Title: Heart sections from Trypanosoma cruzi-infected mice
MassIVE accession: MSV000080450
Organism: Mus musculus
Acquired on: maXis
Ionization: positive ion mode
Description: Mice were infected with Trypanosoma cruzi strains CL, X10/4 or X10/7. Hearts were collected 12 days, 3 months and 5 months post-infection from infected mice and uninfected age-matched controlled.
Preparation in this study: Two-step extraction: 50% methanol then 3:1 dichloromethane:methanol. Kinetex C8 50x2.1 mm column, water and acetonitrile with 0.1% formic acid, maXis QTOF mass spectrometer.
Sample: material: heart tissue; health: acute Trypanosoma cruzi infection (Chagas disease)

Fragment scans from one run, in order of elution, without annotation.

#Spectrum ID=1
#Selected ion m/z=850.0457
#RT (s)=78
1) 95.015 57
2) 135.979 40
3) 155.985 66
4) 175.990 81
5) 232.924 60
6) 243.947 48
7) 245.940 218
8) 256.971 49
9) 258.964 75
10) 297.930 39
11) 299.929 69
12) 319.931 57
13) 337.948 48
14) 339.950 43
15) 357.946 43
16) 359.953 46
17) 431.942 96
18) 523.957 83
19) 543.966 63
20) 563.968 79
21) 583.969 47
22) 675.981 177
23) 676.990 85
24) 695.994 45
25) 808.002 1000
26) 808.995 149
27) 810.008 41
28) 850.034 95

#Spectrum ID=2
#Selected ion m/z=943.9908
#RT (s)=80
1) 286.205 46
2) 404.826 72
3) 426.944 67
4) 428.392 67
5) 445.858 49
6) 460.806 64
7) 470.250 74
8) 479.851 49
9) 498.493 56
10) 502.936 72
11) 514.737 44
12) 578.892 62
13) 622.921 90
14) 650.783 49
15) 720.864 79
16) 877.612 51
17) 877.940 72
18) 893.703 49
19) 902.006 41
20) 907.626 46
21) 943.992 1000

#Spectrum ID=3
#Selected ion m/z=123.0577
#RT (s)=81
1) 78.036 141
2) 80.051 450
3) 96.046 70
4) 105.044 27
5) 123.057 1000

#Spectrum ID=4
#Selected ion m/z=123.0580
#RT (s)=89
1) 78.038 81
2) 80.052 543
3) 96.047 156
4) 99.011 67
5) 123.057 1000

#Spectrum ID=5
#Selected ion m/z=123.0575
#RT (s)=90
1) 78.035 231
2) 80.052 778
3) 96.050 55
4) 106.031 56
5) 123.058 1000

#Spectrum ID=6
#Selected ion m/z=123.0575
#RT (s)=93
1) 79.057 57
2) 80.052 953
3) 81.055 32
4) 96.049 218
5) 106.036 75
6) 117.004 29
7) 123.057 1000

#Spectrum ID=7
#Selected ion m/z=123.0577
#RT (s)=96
1) 79.045 72
2) 80.052 959
3) 95.063 35
4) 96.045 115
5) 106.032 60
6) 123.057 1000

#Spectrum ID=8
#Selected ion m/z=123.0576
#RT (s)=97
1) 78.037 53
2) 80.052 682
3) 94.070 43
4) 95.064 50
5) 96.045 117
6) 123.057 1000

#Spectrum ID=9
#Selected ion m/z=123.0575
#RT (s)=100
1) 78.036 85
2) 80.006 79
3) 80.052 866
4) 95.064 59
5) 96.049 153
6) 106.033 157
7) 123.057 1000

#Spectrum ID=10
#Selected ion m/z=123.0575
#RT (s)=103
1) 78.037 251
2) 80.053 802
3) 96.050 155
4) 106.027 52
5) 123.057 1000

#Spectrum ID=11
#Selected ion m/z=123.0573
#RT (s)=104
1) 78.037 127
2) 80.053 905
3) 96.044 130
4) 123.058 1000

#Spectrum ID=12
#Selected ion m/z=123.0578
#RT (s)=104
1) 78.034 70
2) 80.052 641
3) 106.032 156
4) 123.057 1000

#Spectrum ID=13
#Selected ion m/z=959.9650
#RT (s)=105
1) 95.011 104
2) 101.986 100
3) 245.936 87
4) 250.092 135
5) 339.931 161
6) 353.924 65
7) 357.900 187
8) 371.934 91
9) 378.902 113
10) 460.969 96
11) 476.088 130
12) 555.992 87
13) 563.971 135
14) 598.973 91
15) 599.947 130
16) 630.995 122
17) 633.375 165
18) 633.900 100
19) 652.853 209
20) 713.969 326
21) 790.984 109
22) 825.851 87
23) 825.945 87
24) 825.980 96
25) 840.722 100
26) 921.995 74
27) 957.992 1000
28) 959.961 622

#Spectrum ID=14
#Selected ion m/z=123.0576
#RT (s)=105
1) 78.998 60
2) 79.043 58
3) 80.052 1000
4) 96.045 323
5) 106.029 38
6) 123.057 724

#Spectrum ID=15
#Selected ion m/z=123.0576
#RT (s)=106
1) 78.037 56
2) 80.052 525
3) 96.049 183
4) 106.033 95
5) 123.057 1000

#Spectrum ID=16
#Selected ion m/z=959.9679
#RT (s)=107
1) 97.998 118
2) 115.086 126
3) 182.878 102
4) 186.964 118
5) 218.015 150
6) 220.075 114
7) 229.958 130
8) 238.961 106
9) 245.940 114
10) 271.089 126
11) 361.392 157
12) 461.958 154
13) 467.951 110
14) 485.260 146
15) 489.924 126
16) 513.906 106
17) 555.486 106
18) 562.005 181
19) 679.666 94
20) 693.959 126
21) 713.967 201
22) 755.953 98
23) 826.958 122
24) 913.624 91
25) 927.841 138
26) 957.981 1000
27) 958.149 91
28) 958.408 106

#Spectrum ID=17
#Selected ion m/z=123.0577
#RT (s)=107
1) 78.033 72
2) 80.052 744
3) 81.073 44
4) 88.992 47
5) 96.049 153
6) 106.030 53
7) 111.034 32
8) 123.058 1000

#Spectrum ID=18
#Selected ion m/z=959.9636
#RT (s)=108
1) 146.155 95
2) 153.005 127
3) 159.043 124
4) 175.990 223
5) 247.925 113
6) 266.937 92
7) 290.947 134
8) 313.938 95
9) 335.899 74
10) 348.055 88
11) 413.928 88
12) 427.929 124
13) 427.972 102
14) 447.918 134
15) 461.823 71
16) 490.968 92
17) 508.769 74
18) 677.971 223
19) 698.974 113
20) 713.939 78
21) 714.938 74
22) 732.718 92
23) 825.963 120
24) 827.012 138
25) 880.754 95
26) 954.720 95
27) 957.993 1000
28) 959.972 413

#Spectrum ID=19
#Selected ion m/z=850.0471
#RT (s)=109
1) 92.033 63
2) 95.013 36
3) 154.998 62
4) 175.990 185
5) 182.968 37
6) 183.953 54
7) 210.924 42
8) 245.936 76
9) 246.915 52
10) 264.930 60
11) 299.924 36
12) 317.937 40
13) 373.001 32
14) 388.012 32
15) 449.957 33
16) 451.958 33
17) 463.030 40
18) 471.962 72
19) 523.966 37
20) 543.966 75
21) 550.804 37
22) 563.955 85
23) 583.970 37
24) 675.974 174
25) 807.871 62
26) 808.002 1000
27) 809.019 134
28) 850.045 135

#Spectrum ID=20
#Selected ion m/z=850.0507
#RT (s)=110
1) 155.985 44
2) 164.008 36
3) 174.001 35
4) 175.995 49
5) 245.937 102
6) 246.918 113
7) 266.924 83
8) 299.927 57
9) 317.936 37
10) 319.942 47
11) 339.945 38
12) 411.948 47
13) 431.947 84
14) 432.939 36
15) 471.956 41
16) 514.974 35
17) 543.969 71
18) 583.975 34
19) 675.982 126
20) 676.979 61
21) 808.001 1000
22) 809.001 187
23) 850.041 73

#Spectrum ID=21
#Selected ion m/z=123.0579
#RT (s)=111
1) 78.038 286
2) 80.054 558
3) 87.998 65
4) 95.057 53
5) 96.048 268
6) 105.043 22
7) 115.005 79
8) 123.057 1000

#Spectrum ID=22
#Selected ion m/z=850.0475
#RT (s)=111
1) 175.995 65
2) 212.915 46
3) 214.206 47
4) 234.964 69
5) 235.973 56
6) 245.937 209
7) 246.920 72
8) 247.934 60
9) 266.931 58
10) 274.763 49
11) 291.942 44
12) 299.916 61
13) 319.941 54
14) 338.929 47
15) 341.731 43
16) 342.906 44
17) 451.950 55
18) 543.967 58
19) 563.966 94
20) 655.987 45
21) 675.979 191
22) 693.986 44
23) 698.940 45
24) 807.930 76
25) 807.999 1000
26) 809.003 319
27) 809.803 50
28) 809.993 54

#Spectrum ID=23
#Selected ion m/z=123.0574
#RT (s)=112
1) 78.034 103
2) 80.053 710
3) 96.049 193
4) 101.001 60
5) 103.955 50
6) 123.058 1000

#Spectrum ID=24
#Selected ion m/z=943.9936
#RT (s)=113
1) 136.057 71
2) 169.991 92
3) 240.954 141
4) 418.404 106
5) 434.768 67
6) 506.955 99
7) 517.847 92
8) 613.832 102
9) 625.540 39
10) 679.038 74
11) 687.261 117
12) 776.786 113
13) 833.751 49
14) 839.667 85
15) 903.039 67
16) 943.990 1000

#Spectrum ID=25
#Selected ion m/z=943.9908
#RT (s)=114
1) 187.045 105
2) 312.933 91
3) 328.906 112
4) 341.800 108
5) 380.942 81
6) 397.923 108
7) 492.831 112
8) 511.435 101
9) 531.826 64
10) 604.882 57
11) 616.697 91
12) 677.969 54
13) 900.955 61
14) 925.230 68
15) 940.974 95
16) 943.993 1000

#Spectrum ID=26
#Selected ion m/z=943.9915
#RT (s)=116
1) 256.969 92
2) 270.961 104
3) 400.917 75
4) 451.500 124
5) 501.431 89
6) 557.884 98
7) 568.720 61
8) 574.411 98
9) 575.880 84
10) 600.827 55
11) 640.887 92
12) 648.845 109
13) 648.969 78
14) 655.902 55
15) 711.596 46
16) 892.029 92
17) 902.017 46
18) 922.056 84
19) 943.991 1000

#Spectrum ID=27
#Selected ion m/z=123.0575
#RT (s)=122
1) 80.052 532
2) 96.045 120
3) 123.057 1000

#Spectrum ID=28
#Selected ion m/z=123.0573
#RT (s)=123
1) 78.035 137
2) 80.052 794
3) 96.046 118
4) 123.058 1000

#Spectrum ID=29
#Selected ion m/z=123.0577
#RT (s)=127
1) 79.044 52
2) 80.052 664
3) 95.054 49
4) 96.045 167
5) 103.999 56
6) 123.058 1000

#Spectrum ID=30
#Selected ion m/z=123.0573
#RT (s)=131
1) 78.036 75
2) 79.056 77
3) 80.053 1000
4) 90.957 47
5) 96.049 206
6) 102.057 75
7) 107.075 52
8) 123.058 938

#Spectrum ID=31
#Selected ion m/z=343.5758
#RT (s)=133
1) 84.046 1000
2) 84.084 402
3) 85.031 667
4) 86.099 273
5) 91.057 402
6) 95.090 201
7) 96.059 244
8) 98.986 291
9) 109.079 239
10) 110.072 308
11) 112.023 205
12) 129.103 329
13) 136.044 256
14) 137.051 218
15) 143.084 273
16) 170.062 248
17) 178.042 226
18) 181.064 222
19) 185.030 244
20) 185.105 209
21) 191.046 252
22) 220.036 239
23) 221.030 291
24) 223.099 333
25) 225.090 218
26) 227.094 248
27) 239.032 252
28) 336.062 209

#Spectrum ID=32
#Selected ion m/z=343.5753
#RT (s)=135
1) 79.056 141
2) 81.077 236
3) 84.047 1000
4) 84.083 431
5) 85.031 283
6) 85.050 135
7) 85.089 135
8) 86.063 201
9) 86.098 374
10) 95.061 271
11) 103.060 167
12) 112.089 176
13) 120.084 346
14) 126.063 145
15) 129.102 214
16) 136.065 355
17) 152.068 145
18) 174.990 280
19) 183.078 226
20) 192.068 148
21) 195.069 151
22) 197.025 148
23) 201.126 167
24) 228.087 211
25) 263.068 211
26) 263.122 176
27) 265.022 141
28) 315.216 157

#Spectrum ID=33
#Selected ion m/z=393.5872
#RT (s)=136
1) 84.045 59
2) 84.083 251
3) 86.099 99
4) 91.057 48
5) 97.031 44
6) 98.987 151
7) 110.071 80
8) 119.039 84
9) 120.083 98
10) 129.105 120
11) 136.064 1000
12) 137.051 49
13) 137.068 45
14) 148.065 77
15) 159.096 43
16) 172.087 86
17) 175.090 40
18) 178.074 41
19) 184.085 48
20) 198.068 68
21) 214.078 45
22) 216.079 183
23) 224.124 45
24) 243.090 158
25) 312.051 42
26) 323.118 48
27) 341.130 88
28) 348.081 74

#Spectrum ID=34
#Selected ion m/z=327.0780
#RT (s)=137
1) 79.057 48
2) 80.052 58
3) 82.032 109
4) 84.048 84
5) 84.083 107
6) 86.101 132
7) 93.058 55
8) 93.074 46
9) 95.051 44
10) 97.066 47
11) 106.053 73
12) 108.069 403
13) 110.073 73
14) 131.063 71
15) 133.066 62
16) 134.050 1000
17) 135.054 109
18) 136.091 55
19) 145.079 46
20) 149.071 62
21) 175.075 276
22) 184.090 138
23) 200.073 118
24) 247.120 913
25) 248.124 88
26) 255.088 192
27) 273.105 53
28) 327.081 71

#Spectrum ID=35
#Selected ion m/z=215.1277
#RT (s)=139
1) 80.054 116
2) 83.052 213
3) 84.084 111
4) 85.031 107
5) 86.010 182
6) 90.037 124
7) 93.040 49
8) 95.085 138
9) 98.098 151
10) 99.028 151
11) 103.056 324
12) 106.930 160
13) 111.069 151
14) 123.082 169
15) 130.045 196
16) 141.024 156
17) 148.066 182
18) 151.037 147
19) 158.040 169
20) 165.071 138
21) 184.070 84
22) 186.137 204
23) 193.048 93
24) 215.128 1000

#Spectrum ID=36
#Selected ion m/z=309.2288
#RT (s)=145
1) 79.056 95
2) 81.073 425
3) 83.054 96
4) 84.050 54
5) 84.083 224
6) 85.031 1000
7) 86.034 99
8) 86.997 55
9) 92.053 114
10) 93.072 97
11) 97.068 63
12) 107.088 162
13) 108.051 81
14) 110.040 126
15) 116.992 60
16) 119.085 56
17) 123.049 57
18) 123.085 95
19) 131.086 78
20) 137.048 188
21) 144.105 81
22) 153.044 220
23) 154.026 162
24) 156.078 109
25) 157.049 82
26) 159.125 57
27) 161.100 61
28) 163.065 55

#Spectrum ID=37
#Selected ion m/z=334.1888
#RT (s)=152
1) 79.059 81
2) 80.061 94
3) 83.051 50
4) 95.088 194
5) 97.068 80
6) 103.057 49
7) 105.047 108
8) 105.069 105
9) 107.091 55
10) 109.065 54
11) 109.100 71
12) 110.038 176
13) 121.067 76
14) 131.089 84
15) 133.064 84
16) 135.081 63
17) 136.064 98
18) 137.049 1000
19) 138.048 49
20) 139.076 50
21) 143.013 60
22) 155.023 55
23) 163.113 81
24) 189.047 50
25) 277.141 64
26) 277.913 50
27) 317.215 59
28) 332.209 119

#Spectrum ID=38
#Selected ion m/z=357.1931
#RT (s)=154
1) 79.058 49
2) 83.087 47
3) 85.031 1000
4) 95.087 45
5) 99.045 30
6) 99.079 32
7) 109.104 36
8) 141.072 33
9) 144.103 121

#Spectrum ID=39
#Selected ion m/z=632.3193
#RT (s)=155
1) 84.083 60
2) 86.099 394
3) 97.067 38
4) 98.986 45
5) 104.110 227
6) 111.083 34
7) 119.088 38
8) 123.085 31
9) 125.002 288
10) 184.075 1000
11) 185.080 79
12) 197.129 31
13) 213.110 41
14) 256.094 61

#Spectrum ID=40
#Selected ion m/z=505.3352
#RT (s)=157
1) 79.056 51
2) 81.072 52
3) 86.099 47
4) 91.057 71
5) 93.074 39
6) 97.068 110
7) 98.988 70
8) 104.110 61
9) 111.047 49
10) 115.080 31
11) 118.090 33
12) 119.088 70
13) 123.054 34
14) 123.084 125
15) 133.018 33
16) 133.081 40
17) 169.088 32
18) 175.159 49
19) 184.009 34
20) 184.072 74
21) 186.148 35
22) 187.152 35
23) 188.079 38
24) 195.103 33
25) 281.180 32
26) 331.299 36
27) 503.318 100
28) 505.332 1000

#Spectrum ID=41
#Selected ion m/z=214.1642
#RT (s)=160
1) 75.029 71
2) 77.008 207
3) 77.040 54
4) 79.023 1000
5) 80.022 97
6) 81.002 48
7) 95.017 198
8) 97.035 166
9) 98.033 38
10) 99.064 48
11) 102.040 42
12) 111.081 47
13) 113.083 45
14) 115.059 39
15) 117.077 211
16) 122.088 41
17) 129.048 60
18) 131.092 109
19) 138.024 38
20) 141.033 45
21) 149.101 44
22) 155.126 62
23) 156.002 45
24) 161.103 44
25) 171.112 44
26) 189.118 60
27) 191.152 122
28) 214.167 51

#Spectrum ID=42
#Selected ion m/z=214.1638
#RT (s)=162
1) 75.027 89
2) 77.007 50
3) 78.009 33
4) 79.024 1000
5) 80.026 34
6) 87.047 41
7) 91.040 45
8) 93.039 30
9) 95.018 123
10) 97.035 90
11) 103.065 44
12) 105.071 53
13) 115.058 32
14) 117.075 77
15) 121.072 36
16) 130.995 32
17) 131.085 48
18) 149.097 38
19) 151.113 63
20) 155.128 50
21) 173.136 36
22) 178.093 48
23) 181.127 46
24) 191.152 52
25) 195.138 46
26) 209.152 78
27) 214.165 131

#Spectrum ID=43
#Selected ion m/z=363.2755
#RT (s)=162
1) 75.028 42
2) 81.072 50
3) 85.031 48
4) 86.099 52
5) 91.058 60
6) 115.060 39
7) 118.998 68
8) 119.086 77
9) 121.015 184
10) 131.087 68
11) 137.010 265
12) 143.087 54
13) 145.103 51
14) 153.007 119
15) 154.004 76
16) 155.020 382
17) 156.018 64
18) 157.001 153
19) 165.070 38
20) 171.015 1000
21) 172.016 141
22) 173.016 89
23) 175.009 137
24) 223.201 38
25) 251.151 72
26) 276.220 39
27) 361.165 43
28) 363.278 130

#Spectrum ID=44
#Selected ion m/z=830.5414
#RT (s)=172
1) 79.057 52
2) 85.031 1000
3) 86.034 34
4) 86.099 202
5) 91.057 45
6) 98.987 44
7) 103.041 39
8) 107.087 30
9) 119.087 52
10) 120.084 34
11) 125.002 156
12) 133.100 38
13) 144.103 41
14) 145.051 31
15) 146.983 36
16) 184.075 845
17) 185.078 34
18) 361.273 80
19) 372.313 128
20) 373.318 30
21) 385.273 71
22) 416.339 610
23) 417.347 147
24) 521.344 31

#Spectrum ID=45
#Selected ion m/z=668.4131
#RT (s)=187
1) 86.099 260
2) 98.987 31
3) 104.110 35
4) 125.002 231
5) 184.075 1000
6) 185.078 69
7) 618.376 39

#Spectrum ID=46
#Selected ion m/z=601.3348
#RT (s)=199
1) 79.057 38
2) 81.036 47
3) 81.073 84
4) 83.087 79
5) 85.032 48
6) 85.104 84
7) 86.099 401
8) 87.048 40
9) 95.088 114
10) 98.987 486
11) 104.107 35
12) 105.073 37
13) 116.996 45
14) 125.002 343
15) 143.012 33
16) 155.013 157
17) 173.025 32
18) 184.076 1000
19) 185.079 103
20) 258.110 32
21) 261.038 33
22) 317.064 36
23) 341.307 968
24) 342.311 263
25) 343.321 52
26) 413.330 51
27) 463.343 71
28) 583.318 46

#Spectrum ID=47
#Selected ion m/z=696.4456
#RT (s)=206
1) 81.036 76
2) 86.099 273
3) 125.002 220
4) 184.075 1000
5) 185.080 41

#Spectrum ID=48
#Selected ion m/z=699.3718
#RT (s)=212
1) 81.036 32
2) 86.098 201
3) 125.002 217
4) 184.076 1000
5) 185.078 79
6) 439.341 154
7) 440.349 43

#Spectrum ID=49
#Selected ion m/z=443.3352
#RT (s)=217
1) 85.031 975
2) 86.036 36
3) 86.098 62
4) 93.071 36
5) 125.001 66
6) 184.075 71
7) 441.367 41
8) 443.335 1000

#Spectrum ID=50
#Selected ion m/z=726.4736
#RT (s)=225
1) 86.099 270
2) 125.002 218
3) 184.075 1000
4) 185.080 53
5) 726.474 53

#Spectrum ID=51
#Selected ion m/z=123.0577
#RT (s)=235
1) 80.051 668
2) 96.044 243
3) 123.058 1000
